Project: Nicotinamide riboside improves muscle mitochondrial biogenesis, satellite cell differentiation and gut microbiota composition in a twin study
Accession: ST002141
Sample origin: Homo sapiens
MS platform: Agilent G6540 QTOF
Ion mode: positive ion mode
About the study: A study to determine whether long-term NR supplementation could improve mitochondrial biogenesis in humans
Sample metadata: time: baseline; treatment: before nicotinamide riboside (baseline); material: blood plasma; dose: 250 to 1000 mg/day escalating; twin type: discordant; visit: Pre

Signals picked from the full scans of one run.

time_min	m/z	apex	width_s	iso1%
0.42	604.384	2.1e4	3	-
0.42	1194.817	1.0e4	2	84
0.43	515.414	1.4e6	2	32
0.43	532.440	1.3e6	2	32
0.43	663.455	1.2e6	2	44
0.43	537.395	6.5e4	2	30
0.43	604.461	5.3e4	2	37
0.43	553.369	2.9e4	2	31
0.43	621.311	2.5e4	2	-
0.43	329.215	2.2e4	2	20
0.43	647.459	1.8e4	3	48
0.43	707.492	1.6e4	2	-
0.43	607.391	1.2e4	2	-
0.43	708.501	1.2e4	2	41
0.43	499.436	1.1e4	2	35
0.43	750.407	1.0e4	2	-
0.43	610.184	8.8e3	2	-
0.43	721.506	5.3e3	2	-
0.43	801.552	4.7e3	2	60
0.43	587.435	3.5e3	5	41
0.44	431.179	5.6e4	2	29
0.44	637.306	3.9e4	2	38
0.44	654.332	3.7e4	2	38
0.44	429.373	3.3e4	2	-
0.44	531.408	2.2e4	2	-
0.44	473.318	1.5e4	2	-
0.44	566.410	9.4e3	2	53
0.44	565.405	8.9e3	2	-
0.44	549.411	4.9e3	2	-
0.44	571.447	3.6e3	4	-
0.44	550.414	3.5e3	2	-
0.45	226.181	5.3e5	2	14
0.45	228.196	4.9e5	2	13
0.45	338.342	2.0e5	2	23
0.45	244.191	2.0e5	2	14
0.45	208.170	8.1e4	2	-
0.45	198.185	3.9e4	2	16
0.45	209.154	2.6e4	2	12
0.45	191.143	1.8e4	2	-
0.45	368.316	1.8e4	2	-
0.45	551.425	1.6e4	2	58
0.45	254.212	1.4e4	2	-
0.45	242.175	1.3e4	2	-
0.45	742.400	1.3e4	2	-
0.45	214.180	1.2e4	2	-
0.45	256.227	1.1e4	4	-
0.45	424.282	9.5e3	2	-
0.45	369.350	9.4e3	2	-
0.45	193.159	9.3e3	4	-
0.45	211.170	9.0e3	2	-
0.45	399.250	8.3e3	2	-
0.45	728.385	6.5e3	2	-
0.45	269.226	6.2e3	2	-
0.45	175.148	6.1e3	2	-
0.45	170.154	6.0e3	2	-
0.45	445.370	5.9e3	2	-
0.45	181.160	5.1e3	2	-
0.45	530.311	4.0e3	2	-
0.45	896.297	3.1e3	2	-
0.45	446.374	3.0e3	4	-
0.45	427.356	2.7e3	2	-
0.45	574.338	2.5e3	2	-
0.46	568.297	2.3e6	2	27
0.46	585.272	6.9e5	2	36
0.46	640.318	1.4e5	2	31
0.46	577.483	1.1e5	3	36
0.46	584.264	9.2e4	3	-
0.46	816.423	7.0e4	2	39
0.46	575.467	7.0e4	3	40
0.46	392.192	6.4e4	2	20
0.46	430.369	6.1e4	4	-
0.46	595.494	5.0e4	3	38
0.46	299.139	4.9e4	2	18
0.46	622.308	4.7e4	2	-
0.46	279.232	4.0e4	3	20
0.46	312.160	3.7e4	2	22
0.46	177.055	3.4e4	2	12
0.46	281.248	3.2e4	2	19
0.46	223.097	2.9e4	3	14
0.46	593.478	2.7e4	2	37
0.46	559.470	2.2e4	2	-
0.46	557.456	2.1e4	2	37
0.46	573.452	1.7e4	2	37
0.46	299.258	1.6e4	2	-
0.46	595.307	1.5e4	2	-
0.46	714.370	1.4e4	2	38
0.46	297.242	1.3e4	3	19
0.46	284.128	1.2e4	2	25
0.46	436.218	1.2e4	2	-
0.46	173.132	1.2e4	2	-
0.46	285.218	1.1e4	2	-
0.46	393.287	1.1e4	2	-
0.46	591.462	1.1e4	3	-
0.46	589.226	1.0e4	2	-
0.46	464.213	9.9e3	2	-
0.46	149.023	9.4e3	3	-
0.46	524.272	9.0e3	2	-
0.46	352.321	8.9e3	2	-
0.46	336.325	8.6e3	3	29
0.46	561.486	7.9e3	2	-
